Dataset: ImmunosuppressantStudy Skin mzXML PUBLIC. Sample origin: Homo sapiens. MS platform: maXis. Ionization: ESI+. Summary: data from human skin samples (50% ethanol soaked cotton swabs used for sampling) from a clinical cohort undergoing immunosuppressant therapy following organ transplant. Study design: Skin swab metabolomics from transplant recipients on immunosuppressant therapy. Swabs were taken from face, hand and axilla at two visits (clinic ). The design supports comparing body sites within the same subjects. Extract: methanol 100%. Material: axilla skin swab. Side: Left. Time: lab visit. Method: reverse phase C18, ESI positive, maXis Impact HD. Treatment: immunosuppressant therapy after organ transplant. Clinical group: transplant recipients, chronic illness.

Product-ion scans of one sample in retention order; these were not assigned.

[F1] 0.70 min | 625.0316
above 50% of base peak:
622.028
10-50%:
540.006 / 623.031
below 10%:
393.970 / 477.989 / 541.009 / 558.017

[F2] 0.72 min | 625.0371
above 50% of base peak:
622.028
10-50%:
540.007 / 623.031
below 10%:
475.993 / 477.991 / 558.017

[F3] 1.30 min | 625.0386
above 50% of base peak:
622.028
10-50%:
540.005 / 623.031
below 10%:
393.971 / 475.993 / 477.989 / 541.007 / 558.015

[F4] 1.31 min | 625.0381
above 50% of base peak:
622.029
10-50%:
540.005 / 623.031
below 10%:
393.969 / 455.987 / 477.990 / 541.010 / 558.013

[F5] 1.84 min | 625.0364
above 50% of base peak:
622.028
10-50%:
540.005 / 623.031
below 10%:
393.969 / 455.988 / 475.994 / 477.988 / 541.007 / 558.015

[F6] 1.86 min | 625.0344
above 50% of base peak:
622.028
10-50%:
540.005 / 623.030
below 10%:
393.969 / 475.994 / 477.989 / 541.008 / 558.015

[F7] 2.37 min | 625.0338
above 50% of base peak:
622.028
10-50%:
540.005 / 623.031
below 10%:
393.971 / 455.987 / 475.992 / 477.989 / 541.008 / 558.018

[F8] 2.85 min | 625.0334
above 50% of base peak:
622.029
10-50%:
540.005 / 623.031
below 10%:
393.972 / 455.989 / 475.992 / 477.990 / 541.006 / 558.017

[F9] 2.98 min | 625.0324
above 50% of base peak:
622.029
10-50%:
540.005 / 623.032
below 10%:
393.972 / 455.990 / 475.991 / 477.987 / 541.009 / 558.015

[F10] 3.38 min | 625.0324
above 50% of base peak:
622.029
10-50%:
540.005 / 623.031
below 10%:
393.970 / 415.972 / 455.986 / 477.990 / 541.008 / 558.016

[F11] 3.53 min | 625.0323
above 50% of base peak:
622.029
10-50%:
540.005 / 623.031
below 10%:
393.970 / 455.986 / 475.995 / 477.988 / 541.008 / 558.015

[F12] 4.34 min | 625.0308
above 50% of base peak:
622.029
10-50%:
540.007 / 623.029
below 10%:
393.970 / 413.978 / 477.989 / 558.015

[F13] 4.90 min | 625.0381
above 50% of base peak:
622.028
10-50%:
540.005 / 623.031
below 10%:
393.972 / 455.987 / 475.996 / 477.989 / 541.005 / 558.016

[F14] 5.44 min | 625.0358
above 50% of base peak:
622.029
10-50%:
477.988 / 540.004 / 623.031
below 10%:
331.953 / 413.979 / 455.987 / 541.010

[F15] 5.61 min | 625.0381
above 50% of base peak:
622.028
10-50%:
540.005 / 623.031
below 10%:
393.972 / 415.972 / 455.986 / 475.994 / 477.990 / 558.016

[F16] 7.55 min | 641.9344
above 50% of base peak:
641.934
10-50%:
117.092 / 175.131 / 184.077 / 255.157 / 371.234 / 389.251 / 437.190 / 447.293 / 447.409 / 448.295 / 505.335 / 563.364 / 564.383 / 604.411 / 606.416 / 622.427 / 623.432

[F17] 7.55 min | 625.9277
above 50% of base peak:
623.030 / 624.034
10-50%:
416.995 / 541.009 / 622.030
below 10%:
137.056 / 201.026 / 226.986 / 289.938 / 331.958 / 394.949 / 396.039 / 412.993 / 456.988 / 477.988 / 478.986 / 539.966 / 542.003

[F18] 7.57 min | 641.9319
above 50% of base peak:
447.293 / 641.933
10-50%:
117.094 / 155.020 / 157.094 / 175.137 / 196.068 / 247.019 / 261.076 / 271.153 / 307.833 / 313.201 / 389.243 / 390.253 / 448.282 / 505.339 / 523.322 / 622.431

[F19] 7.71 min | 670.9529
above 50% of base peak:
670.956
10-50%:
117.090 / 389.249 / 447.293 / 505.333 / 622.423 / 623.418
below 10%:
97.068 / 175.135 / 186.049 / 200.955 / 291.216 / 312.301 / 331.209 / 333.162 / 429.277 / 563.371 / 621.427

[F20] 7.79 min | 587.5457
above 50% of base peak:
587.544
10-50%:
288.936 / 397.273
below 10%:
107.085 / 125.091 / 184.891 / 235.960 / 244.920 / 349.981 / 475.734 / 476.000

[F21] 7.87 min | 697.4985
above 50% of base peak:
117.091 / 157.122 / 175.134 / 233.175 / 369.377 / 389.255 / 447.289 / 506.340 / 563.378
10-50%:
90.977 / 233.026 / 313.202 / 326.198 / 445.308 / 505.330 / 603.410 / 619.397 / 621.410

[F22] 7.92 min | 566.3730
above 50% of base peak:
282.279 / 310.312
10-50%:
89.059 / 133.086 / 177.115 / 188.103 / 243.122 / 281.296 / 283.280 / 311.314 / 333.190 / 377.214 / 378.223 / 421.237 / 427.304 / 443.293 / 463.240 / 530.377

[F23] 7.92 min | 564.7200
above 50% of base peak:
133.087 / 282.279 / 310.311
10-50%:
89.058 / 177.110 / 265.164 / 283.281 / 287.149 / 299.306 / 309.327 / 311.314 / 327.336 / 333.191 / 375.199 / 377.215 / 421.238 / 427.304 / 469.351

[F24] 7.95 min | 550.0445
above 50% of base peak:
133.087 / 177.112 / 221.137 / 333.185 / 377.214 / 421.241
10-50%:
89.059 / 134.090 / 190.129 / 243.119 / 283.177 / 284.179 / 419.229 / 463.246 / 471.331 / 501.340 / 525.295 / 526.292

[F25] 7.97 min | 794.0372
above 50% of base peak:
133.085 / 177.111
10-50%:
87.044 / 89.061 / 166.091 / 175.095 / 195.124 / 221.138 / 239.146 / 253.286 / 283.173 / 289.164 / 309.193 / 336.760 / 377.212 / 385.362 / 471.361 / 794.045

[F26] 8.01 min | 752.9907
above 50% of base peak:
752.989
10-50%:
89.057 / 133.087 / 177.113
below 10%:
117.090 / 221.139 / 239.147 / 265.165 / 283.176 / 333.191 / 375.197 / 377.214 / 421.240 / 463.247 / 513.371 / 543.381 / 683.377 / 751.013

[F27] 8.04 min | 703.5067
above 50% of base peak:
133.086 / 177.112 / 700.577
10-50%:
89.059 / 117.093 / 178.115 / 221.139 / 283.176 / 309.192 / 333.187 / 341.340 / 377.216 / 419.227 / 421.242 / 529.369 / 699.571 / 701.394 / 701.582

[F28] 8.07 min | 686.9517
above 50% of base peak:
686.951
10-50%:
133.087 / 177.113
below 10%:
89.059 / 144.077 / 166.089 / 188.103 / 210.115 / 221.137 / 283.177 / 289.164 / 333.186 / 377.214 / 378.220 / 419.224 / 421.241 / 657.365 / 685.432

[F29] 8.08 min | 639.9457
above 50% of base peak:
133.086 / 177.112
10-50%:
87.043 / 89.059 / 144.077 / 188.103 / 210.116 / 221.137 / 283.175 / 333.188 / 377.215 / 421.239 / 613.337
below 10%:
134.089 / 166.089 / 289.166 / 341.341 / 465.263

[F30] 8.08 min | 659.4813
above 50% of base peak:
133.086 / 177.111
10-50%:
89.060 / 117.092 / 134.087 / 221.139 / 283.174 / 333.189 / 377.216 / 421.240 / 657.363
below 10%:
166.091 / 210.115 / 289.160 / 331.173 / 419.230 / 471.327 / 507.281

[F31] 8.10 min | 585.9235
above 50% of base peak:
87.045 / 123.042 / 133.088 / 221.142 / 239.146 / 283.175 / 289.165 / 333.186 / 377.217 / 441.306 / 446.240 / 465.271 / 485.351 / 507.279 / 545.367 / 558.013 / 559.012 / 575.374

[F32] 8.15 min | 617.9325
above 50% of base peak:
177.112 / 333.186 / 377.214 / 540.001
10-50%:
89.058 / 111.114 / 133.085 / 134.086 / 331.956 / 351.953 / 413.978 / 421.240 / 455.988 / 475.999 / 558.018 / 571.326 / 597.555 / 613.331

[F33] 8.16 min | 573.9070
above 50% of base peak:
133.086 / 177.112
10-50%:
89.060 / 97.100 / 117.090 / 166.091 / 221.139 / 265.164 / 283.174 / 333.188 / 377.214 / 419.227 / 421.242 / 465.271 / 515.359 / 525.286 / 569.314 / 570.319

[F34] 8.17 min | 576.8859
above 50% of base peak:
576.885
10-50%:
177.113
below 10%:
133.085 / 144.077 / 221.139 / 239.150 / 287.147 / 333.188 / 375.199 / 377.219 / 378.222 / 419.227 / 421.236 / 443.296 / 464.249 / 499.359 / 525.283 / 569.315

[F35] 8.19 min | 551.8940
above 50% of base peak:
133.086 / 177.112
10-50%:
89.059 / 90.063 / 102.067 / 117.092 / 221.140 / 283.175 / 333.188 / 375.198 / 377.214 / 378.215 / 419.223 / 421.239 / 435.222 / 481.260 / 525.287 / 529.365

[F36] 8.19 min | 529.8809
above 50% of base peak:
89.060 / 133.086 / 177.113 / 525.285
10-50%:
144.079 / 175.097 / 188.102 / 221.138 / 289.162 / 333.189 / 377.215 / 419.226 / 421.239 / 437.234 / 481.262 / 499.357 / 513.377 / 526.293

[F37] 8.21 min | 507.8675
above 50% of base peak:
89.059 / 133.086 / 177.113
10-50%:
102.068 / 134.089 / 221.138 / 283.174 / 289.160 / 333.189 / 377.214 / 419.225 / 421.242 / 437.236 / 463.250 / 471.330 / 481.261 / 482.259 / 487.321

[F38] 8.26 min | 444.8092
above 50% of base peak:
152.966 / 176.097 / 177.112 / 195.971 / 273.078 / 330.192 / 399.239 / 437.249 / 444.811
10-50%:
184.887 / 438.238

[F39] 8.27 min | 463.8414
above 50% of base peak:
89.057 / 133.086 / 188.092 / 377.212 / 437.234 / 457.316
10-50%:
134.089 / 140.030 / 177.108 / 193.140 / 198.931 / 283.177 / 311.963 / 376.198 / 386.267 / 417.209 / 421.235 / 429.278

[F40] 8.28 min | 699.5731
above 50% of base peak:
699.573
below 10%:
698.447 / 698.950 / 699.464 / 699.705 / 699.722

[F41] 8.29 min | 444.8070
above 50% of base peak:
89.040 / 99.082 / 183.065 / 195.965 / 243.856 / 244.189 / 352.683 / 354.177 / 375.199 / 437.230

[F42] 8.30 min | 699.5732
above 50% of base peak:
699.573
below 10%:
87.043

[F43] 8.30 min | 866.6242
above 50% of base peak:
866.626
below 10%:
83.088 / 133.091 / 158.962 / 178.117 / 195.970 / 233.008 / 256.891 / 259.123 / 264.233 / 320.769 / 417.201 / 425.162 / 537.452 / 821.584 / 863.338 / 863.546 / 864.812

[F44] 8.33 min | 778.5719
above 50% of base peak:
778.572
below 10%:
133.086

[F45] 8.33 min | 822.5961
above 50% of base peak:
822.599
below 10%:
177.111 / 190.020 / 256.001 / 295.900 / 352.803 / 453.343 / 459.431 / 481.227 / 646.773 / 786.539 / 819.620 / 820.115

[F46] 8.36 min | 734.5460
above 50% of base peak:
734.546
below 10%:
631.374

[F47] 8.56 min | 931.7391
above 50% of base peak:
931.742
below 10%:
111.119 / 121.103 / 127.150 / 141.172 / 155.186 / 197.231 / 233.157 / 253.295 / 254.191 / 254.290 / 268.980 / 305.964 / 311.333 / 312.332 / 370.200 / 370.375 / 902.546

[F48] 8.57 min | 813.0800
above 50% of base peak:
117.091 / 175.135 / 447.292 / 505.333
10-50%:
157.104 / 157.121 / 291.217 / 331.210 / 389.251 / 503.315 / 563.378 / 564.381 / 621.418 / 622.420 / 679.462 / 737.495 / 738.502 / 795.541

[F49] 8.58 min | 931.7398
above 50% of base peak:
931.742
below 10%:
97.117 / 114.134 / 169.194 / 183.209 / 254.290 / 283.110 / 291.226 / 295.900 / 311.331 / 313.343 / 369.378 / 369.802 / 370.377 / 400.734 / 408.944 / 427.271 / 559.515

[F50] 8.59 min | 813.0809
above 50% of base peak:
117.091 / 175.136 / 233.178 / 313.196 / 389.252 / 447.294 / 505.339 / 563.376 / 621.414 / 679.459 / 737.500 / 795.549 / 809.671
10-50%:
234.173 / 331.208 / 429.283 / 506.341 / 810.662

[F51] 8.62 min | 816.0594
above 50% of base peak:
816.059
10-50%:
117.096 / 389.252 / 447.291 / 448.297 / 503.327 / 505.330 / 564.381 / 619.461 / 795.536 / 811.799 / 814.545
below 10%:
115.073 / 140.068 / 233.177 / 382.333 / 560.463 / 680.455

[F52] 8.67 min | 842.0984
above 50% of base peak:
117.091 / 175.133
10-50%:
115.077 / 233.174 / 255.157 / 291.217 / 292.221 / 302.212 / 313.205 / 314.204 / 389.248 / 390.261 / 447.294 / 505.334 / 563.378 / 622.421 / 679.456 / 737.507

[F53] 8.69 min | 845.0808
above 50% of base peak:
845.079
10-50%:
175.132 / 447.292 / 505.338 / 563.372 / 621.421 / 679.461 / 737.500
below 10%:
255.155 / 313.197 / 389.251 / 429.281 / 448.296 / 487.330 / 503.316 / 564.382 / 622.420 / 738.509

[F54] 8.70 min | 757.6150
above 50% of base peak:
757.614
below 10%:
133.091 / 152.971 / 156.167 / 184.077 / 190.011 / 204.126 / 431.236 / 509.430 / 559.481 / 559.521 / 560.522 / 613.715 / 698.429 / 754.597 / 755.593 / 755.753

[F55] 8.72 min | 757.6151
above 50% of base peak:
757.614
below 10%:
88.045 / 101.062 / 184.073 / 205.044 / 269.137 / 270.284 / 295.147 / 438.870 / 537.258 / 537.318 / 559.517 / 563.423 / 727.992 / 735.487 / 737.877 / 755.595 / 755.650

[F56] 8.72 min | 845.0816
above 50% of base peak:
845.079
10-50%:
117.090 / 175.133 / 186.128 / 389.250 / 447.292 / 505.329 / 563.380 / 621.417 / 622.418 / 679.468 / 843.563
below 10%:
233.175 / 331.213 / 390.256 / 564.381 / 680.463 / 795.547

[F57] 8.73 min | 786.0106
above 50% of base peak:
786.013
10-50%:
87.048 / 99.084 / 234.114 / 263.961 / 271.025 / 385.189 / 418.244 / 475.285 / 498.913 / 519.294 / 559.501 / 589.350 / 591.360 / 726.152 / 769.679 / 770.686 / 784.146

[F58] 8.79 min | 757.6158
above 50% of base peak:
757.615
below 10%:
118.093

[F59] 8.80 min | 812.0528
above 50% of base peak:
87.043 / 203.126
10-50%:
88.048 / 117.091 / 145.085 / 213.039 / 233.178 / 261.172 / 283.259 / 316.205 / 400.241 / 417.247 / 425.215 / 429.286 / 475.284 / 533.334 / 591.366 / 809.667

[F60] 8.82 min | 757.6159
above 50% of base peak:
757.616
below 10%:
756.481

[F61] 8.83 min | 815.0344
above 50% of base peak:
815.035
10-50%:
87.045 / 203.132 / 417.254 / 535.331 / 649.425
below 10%:
203.178 / 291.216 / 341.192 / 342.199 / 359.208 / 473.275 / 475.291 / 476.276 / 505.339 / 650.430 / 708.466 / 785.344

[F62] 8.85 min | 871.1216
above 50% of base peak:
115.074 / 117.091 / 175.133 / 233.176 / 389.254 / 679.460 / 737.494
10-50%:
157.121 / 331.208 / 407.297 / 429.278 / 447.298 / 505.333 / 545.368 / 563.377 / 621.419 / 795.539 / 871.118

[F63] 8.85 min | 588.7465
above 50% of base peak:
117.091 / 175.135 / 310.330 / 313.195 / 331.205 / 342.222 / 372.241 / 389.247 / 429.284 / 438.286 / 447.295 / 487.326 / 496.319 / 506.330 / 525.349 / 563.377 / 585.463 / 586.426

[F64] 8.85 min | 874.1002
above 50% of base peak:
874.103
10-50%:
175.132 / 233.175 / 389.250 / 447.294 / 563.381 / 737.499 / 795.542 / 853.590
below 10%:
115.077 / 117.091 / 176.208 / 234.181 / 505.335 / 506.331 / 545.363 / 679.458 / 872.591

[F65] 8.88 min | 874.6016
above 50% of base peak:
874.601
10-50%:
117.092 / 186.123 / 233.174 / 331.214 / 389.249 / 447.294 / 505.334 / 563.377 / 564.390 / 621.418 / 679.466 / 680.461 / 737.500 / 796.537 / 853.588 / 872.586
below 10%:
337.202

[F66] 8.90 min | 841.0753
above 50% of base peak:
87.043 / 203.128 / 261.167
10-50%:
88.045 / 117.091 / 133.103 / 184.123 / 200.125 / 273.201 / 311.246 / 319.211 / 341.193 / 399.241 / 417.236 / 475.288 / 487.334 / 548.823 / 591.360

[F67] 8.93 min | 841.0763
above 50% of base peak:
87.043 / 203.127
10-50%:
117.092 / 137.112 / 145.086 / 157.121 / 159.135 / 233.173 / 245.042 / 417.257 / 418.253 / 457.276 / 475.290 / 591.356 / 631.402 / 708.464 / 765.529 / 766.508

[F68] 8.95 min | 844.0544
above 50% of base peak:
844.057
10-50%:
87.045
below 10%:
117.091 / 180.108 / 181.082 / 203.128 / 313.186 / 399.240 / 417.243 / 429.284 / 475.298 / 533.322 / 573.368 / 591.369 / 649.406 / 758.617 / 765.463 / 821.045

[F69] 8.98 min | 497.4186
above 50% of base peak:
497.416
10-50%:
494.570
below 10%:
104.009 / 147.015 / 163.076 / 179.110 / 186.892 / 195.096 / 195.984 / 211.125 / 227.133 / 351.204 / 428.376 / 442.168 / 495.569

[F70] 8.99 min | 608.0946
above 50% of base peak:
175.132 / 313.201
10-50%:
283.263 / 330.199 / 331.214 / 389.256 / 437.782 / 438.295 / 447.292 / 448.292 / 456.980 / 487.326 / 488.330 / 496.323 / 496.346 / 554.867 / 563.374 / 571.793

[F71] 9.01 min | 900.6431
above 50% of base peak:
233.174 / 389.251
10-50%:
115.073 / 117.092 / 157.124 / 175.131 / 215.164 / 251.184 / 255.162 / 349.255 / 447.292 / 505.332 / 563.386 / 564.382 / 621.418 / 679.458 / 680.457 / 737.505

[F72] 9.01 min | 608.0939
above 50% of base peak:
233.179 / 255.153 / 331.207 / 389.247 / 447.290 / 448.296
10-50%:
117.093 / 175.131 / 184.899 / 235.966 / 283.262 / 380.242 / 409.761 / 505.336 / 546.373 / 563.377 / 564.383 / 597.884

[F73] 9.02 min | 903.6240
above 50% of base peak:
903.622
10-50%:
115.076 / 117.092 / 157.120 / 175.133 / 186.125 / 233.174 / 389.256 / 504.310 / 505.333 / 563.378 / 619.403 / 621.415 / 679.460 / 680.465 / 796.562 / 901.609 / 902.102

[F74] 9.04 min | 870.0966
above 50% of base peak:
87.044 / 203.130
10-50%:
88.046 / 117.088 / 175.129 / 204.134 / 233.180 / 255.152 / 261.170 / 291.219 / 296.898 / 299.870 / 315.200 / 417.247 / 533.337 / 784.222 / 867.617 / 867.798
